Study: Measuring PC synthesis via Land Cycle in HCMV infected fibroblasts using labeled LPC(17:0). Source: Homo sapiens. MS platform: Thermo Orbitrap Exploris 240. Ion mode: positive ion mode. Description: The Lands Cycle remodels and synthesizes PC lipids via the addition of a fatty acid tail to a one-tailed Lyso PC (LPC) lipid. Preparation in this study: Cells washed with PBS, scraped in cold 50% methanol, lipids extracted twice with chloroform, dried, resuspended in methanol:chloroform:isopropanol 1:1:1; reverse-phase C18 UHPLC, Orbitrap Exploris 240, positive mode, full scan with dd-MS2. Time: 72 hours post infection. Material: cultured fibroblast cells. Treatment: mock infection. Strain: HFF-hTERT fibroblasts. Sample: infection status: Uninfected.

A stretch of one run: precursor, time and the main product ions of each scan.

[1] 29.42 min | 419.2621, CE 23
Peak M/Z Relative
1 189.975 47
2 195.068 47
3 202.066 100
4 202.089 96
5 202.139 47
6 300.350 43

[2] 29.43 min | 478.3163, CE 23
Peak M/Z Relative
1 168.206 49
2 202.066 100
3 203.129 48
4 228.963 92
5 326.845 51

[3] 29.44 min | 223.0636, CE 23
Peak M/Z Relative
1 63.026 20
2 147.924 16
3 202.066 38
4 207.031 20
5 223.064 100

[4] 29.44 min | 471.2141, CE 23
Peak M/Z Relative
1 63.942 18
2 124.163 17
3 136.104 19
4 209.035 17
5 228.962 20
6 277.021 20
7 339.271 19
8 358.823 17
9 471.212 100

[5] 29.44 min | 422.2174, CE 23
Peak M/Z Relative
1 118.851 48
2 191.090 78
3 202.089 100
4 246.299 62

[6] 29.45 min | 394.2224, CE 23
Peak M/Z Relative
1 90.898 19
2 132.880 21
3 177.875 22
4 196.955 18
5 203.085 100
6 228.966 21

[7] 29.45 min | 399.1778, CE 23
Peak M/Z Relative
1 63.717 2
2 65.569 3
3 83.841 2
4 99.233 2
5 107.906 2
6 171.252 2
7 220.965 3
8 339.437 2
9 399.177 100

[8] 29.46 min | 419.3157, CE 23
Peak M/Z Relative
1 96.996 21
2 111.977 18
3 112.019 21
4 173.825 19
5 202.089 34
6 228.965 100

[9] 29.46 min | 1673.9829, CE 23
Peak M/Z Relative
1 165.196 58
2 202.089 100
3 214.788 56
4 265.511 52
5 273.630 54
6 288.385 50
7 523.034 57
8 590.941 70
9 669.484 55
10 707.828 58
11 1145.728 63

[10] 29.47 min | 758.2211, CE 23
Peak M/Z Relative
1 86.055 5
2 149.045 12
3 167.056 6
4 183.237 5
5 221.085 14
6 225.043 13
7 233.903 5
8 239.095 23
9 279.021 6
10 281.051 38
11 295.102 8
12 299.062 100
13 341.018 14
14 355.070 44
15 359.028 44
16 391.705 5
17 397.010 6
18 415.037 54
19 429.089 58
20 503.108 48
21 687.974 6
22 758.226 13

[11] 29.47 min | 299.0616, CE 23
Peak M/Z Relative
1 54.054 41
2 75.028 49
3 165.026 43
4 202.066 100
5 206.950 51
6 212.228 41
7 225.128 74
8 243.944 43

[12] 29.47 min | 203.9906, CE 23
Peak M/Z Relative
1 98.855 13
2 202.066 35
3 203.991 100

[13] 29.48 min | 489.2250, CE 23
Peak M/Z Relative
1 69.976 6
2 88.978 7
3 111.012 5
4 333.663 5
5 377.845 5
6 418.996 6
7 489.225 100

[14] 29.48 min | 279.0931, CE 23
Peak M/Z Relative
1 135.835 5
2 158.098 5
3 202.089 7
4 230.830 4
5 272.037 5
6 279.093 100

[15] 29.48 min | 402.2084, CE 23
Peak M/Z Relative
1 53.074 72
2 55.019 76
3 192.833 73
4 268.738 100
5 283.184 87
6 395.940 92

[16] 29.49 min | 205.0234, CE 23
Peak M/Z Relative
1 49.973 12
2 52.040 11
3 88.978 21
4 124.972 10
5 186.804 11
6 202.078 60
7 203.083 11
8 205.023 100

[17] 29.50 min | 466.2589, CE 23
Peak M/Z Relative
1 134.151 17
2 142.085 21
3 202.078 100
4 246.872 20
5 369.996 18
6 373.368 17

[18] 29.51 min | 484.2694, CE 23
Peak M/Z Relative
1 94.131 15
2 135.970 15
3 141.959 15
4 202.078 100
5 216.982 14
6 228.966 89
7 287.339 16
8 411.870 18
9 484.275 36

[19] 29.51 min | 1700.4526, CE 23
Peak M/Z Relative
1 202.077 100
2 205.112 19
3 240.834 26
4 245.576 20
5 276.683 20
6 397.779 18
7 453.075 19
8 845.616 18
9 890.682 19

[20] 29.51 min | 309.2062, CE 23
Peak M/Z Relative
1 58.089 18
2 202.078 100
3 203.081 20
4 250.201 20

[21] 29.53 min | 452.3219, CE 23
Peak M/Z Relative
1 189.086 15
2 202.078 100
3 397.343 18
4 414.194 18

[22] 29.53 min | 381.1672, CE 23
Peak M/Z Relative
1 53.943 6
2 102.864 7
3 129.099 6
4 129.106 6
5 158.005 6
6 259.298 5
7 302.306 6
8 381.167 100

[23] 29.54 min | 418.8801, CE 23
Peak M/Z Relative
1 59.662 80
2 69.819 77
3 74.370 75
4 78.292 85
5 91.173 67
6 120.774 85
7 234.403 73
8 330.817 100
9 358.735 95

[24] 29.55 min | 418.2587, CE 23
Peak M/Z Relative
1 58.943 57
2 88.978 68
3 108.991 49
4 147.980 65
5 228.966 100
6 259.037 68
7 286.879 60
8 326.746 60

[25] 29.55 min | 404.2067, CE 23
Peak M/Z Relative
1 90.127 100
2 111.092 91
3 115.011 96
4 203.071 89
5 320.849 96
6 376.454 90

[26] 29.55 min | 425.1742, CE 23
Peak M/Z Relative
1 68.096 36
2 126.902 35
3 172.981 35
4 191.940 51
5 425.174 100

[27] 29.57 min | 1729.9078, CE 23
Peak M/Z Relative
1 153.697 85
2 181.703 92
3 416.446 87
4 454.373 77
5 695.566 85
6 1224.258 100

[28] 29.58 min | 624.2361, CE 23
Peak M/Z Relative
1 90.914 73
2 108.253 100
3 108.801 89
4 143.451 86
5 174.294 79
6 218.974 83
7 243.465 91
8 452.583 88

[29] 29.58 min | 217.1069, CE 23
Peak M/Z Relative
1 62.039 23
2 126.944 22
3 140.991 21
4 155.070 24
5 217.107 100

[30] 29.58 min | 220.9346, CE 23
Peak M/Z Relative
1 90.977 100
2 94.866 31
3 111.012 26
4 193.122 33

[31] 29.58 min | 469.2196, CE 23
Peak M/Z Relative
1 108.108 36
2 122.096 30
3 124.067 27
4 209.908 27
5 227.750 28
6 228.968 48
7 402.979 30
8 469.220 100

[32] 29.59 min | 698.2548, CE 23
Peak M/Z Relative
1 88.978 60
2 104.120 45
3 202.089 100
4 221.084 60
5 614.048 54
6 635.130 57
7 676.203 76

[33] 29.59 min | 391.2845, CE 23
Peak M/Z Relative
1 112.075 53
2 157.108 72
3 162.034 66
4 202.089 100
5 296.800 59

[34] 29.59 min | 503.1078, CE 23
Peak M/Z Relative
1 103.089 31
2 169.157 30
3 281.051 63
4 299.062 100
5 394.801 28
6 415.037 80

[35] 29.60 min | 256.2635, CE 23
Peak M/Z Relative
1 256.185 1
2 256.263 100

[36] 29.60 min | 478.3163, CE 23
Peak M/Z Relative
1 88.978 96
2 140.167 90
3 229.877 88
4 251.735 100
5 262.991 84

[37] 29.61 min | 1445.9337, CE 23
Peak M/Z Relative
1 228.964 100
2 356.339 47
3 494.534 50
4 829.737 46

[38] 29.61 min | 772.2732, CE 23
Peak M/Z Relative
1 80.948 59
2 101.044 55
3 112.857 55
4 202.089 100
5 221.084 65
6 239.096 56
7 517.732 58
8 550.423 56
9 716.454 58

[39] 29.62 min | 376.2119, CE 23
Peak M/Z Relative
1 61.980 45
2 73.010 52
3 127.111 58
4 202.089 100
5 313.725 48

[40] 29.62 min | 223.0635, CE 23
Peak M/Z Relative
1 115.140 18
2 159.116 20
3 166.978 21
4 223.063 100

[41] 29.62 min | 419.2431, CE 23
Peak M/Z Relative
1 66.897 73
2 88.978 83
3 118.089 81
4 135.950 72
5 151.198 76
6 176.079 100
7 188.918 76
8 228.968 87
9 271.084 89
10 324.237 79
11 328.776 85

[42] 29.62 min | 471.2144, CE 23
Peak M/Z Relative
1 58.029 17
2 78.107 17
3 81.083 17
4 150.066 19
5 228.966 90
6 286.161 18
7 382.722 17
8 471.215 100

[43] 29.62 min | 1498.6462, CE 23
Peak M/Z Relative
1 899.056 100

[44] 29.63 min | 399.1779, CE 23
Peak M/Z Relative
1 90.984 2
2 131.005 2
3 202.066 4
4 228.967 4
5 291.802 2
6 399.178 100

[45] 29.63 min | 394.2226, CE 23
Peak M/Z Relative
1 88.978 100
2 100.340 82
3 132.597 78
4 151.547 81
5 236.692 70
6 246.021 67
7 281.808 83
8 376.533 81
9 386.612 82

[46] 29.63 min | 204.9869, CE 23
Peak M/Z Relative
1 86.024 12
2 88.978 15
3 148.114 13
4 202.089 22
5 204.987 100

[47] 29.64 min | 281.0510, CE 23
Peak M/Z Relative
1 74.088 29
2 149.890 30
3 178.789 30
4 195.174 36
5 256.717 35
6 281.051 100

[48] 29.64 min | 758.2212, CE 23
Peak M/Z Relative
1 84.888 5
2 135.122 6
3 149.045 17
4 153.997 5
5 167.055 10
6 221.085 14
7 225.044 13
8 228.967 15
9 234.784 5
10 239.095 21
11 244.183 6
12 281.050 31
13 283.832 6
14 295.103 10
15 299.062 100
16 341.019 15
17 355.070 34
18 359.029 35
19 415.036 39
20 425.462 6
21 429.088 56
22 503.106 50

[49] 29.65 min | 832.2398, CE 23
Peak M/Z Relative
1 108.953 8
2 221.085 14
3 225.043 10
4 239.095 18
5 281.051 13
6 299.062 25
7 355.070 100
8 429.089 19
9 452.651 9
10 699.785 11

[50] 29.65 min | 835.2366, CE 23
Peak M/Z Relative
1 128.905 76
2 201.035 58
3 221.084 70
4 228.957 69
5 228.970 81
6 339.741 61
7 355.070 100
8 574.297 59
9 620.087 69

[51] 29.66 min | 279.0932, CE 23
Peak M/Z Relative
1 54.034 5
2 228.960 5
3 228.973 5
4 267.079 5
5 279.093 100

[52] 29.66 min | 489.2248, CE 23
Peak M/Z Relative
1 65.893 6
2 314.929 5
3 350.208 6
4 489.225 100

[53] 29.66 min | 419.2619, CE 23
Peak M/Z Relative
1 86.041 24
2 107.967 29
3 182.857 29
4 228.960 100
5 228.976 55

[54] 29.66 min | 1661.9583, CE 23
Peak M/Z Relative
1 152.845 99
2 351.749 88
3 495.642 100
4 1399.112 98

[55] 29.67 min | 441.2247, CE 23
Peak M/Z Relative
1 88.978 5
2 202.066 8
3 202.089 8
4 250.870 4
5 293.739 4
6 441.224 100

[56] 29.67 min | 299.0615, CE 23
Peak M/Z Relative
1 54.023 46
2 78.006 42
3 120.105 49
4 149.082 41
5 153.876 41
6 181.141 50
7 202.889 43
8 225.128 100
9 299.062 55

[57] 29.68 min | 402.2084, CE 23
Peak M/Z Relative
1 55.758 83
2 60.641 89
3 72.733 93
4 79.813 75
5 96.206 87
6 144.618 79
7 152.649 82
8 323.620 79
9 368.750 100

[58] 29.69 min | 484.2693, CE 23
Peak M/Z Relative
1 228.969 30
2 282.284 25
3 331.217 27
4 390.952 26
5 484.274 100

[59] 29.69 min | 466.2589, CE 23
Peak M/Z Relative
1 98.860 76
2 108.139 63
3 142.935 68
4 179.783 65
5 228.966 100
6 303.817 61

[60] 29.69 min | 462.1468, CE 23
Peak M/Z Relative
1 71.973 90
2 116.049 79
3 137.994 80
4 161.084 100
5 293.187 80
6 426.267 85

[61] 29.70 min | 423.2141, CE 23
Peak M/Z Relative
1 108.990 6
2 202.090 12
3 328.930 6
4 423.214 100

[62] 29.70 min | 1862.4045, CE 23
Peak M/Z Relative
1 171.323 53
2 202.089 100
3 228.968 62
4 417.769 63
5 504.449 57
6 724.244 63
7 795.104 54
8 1176.312 61

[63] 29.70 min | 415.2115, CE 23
Peak M/Z Relative
1 55.893 50
2 68.026 42
3 202.089 100
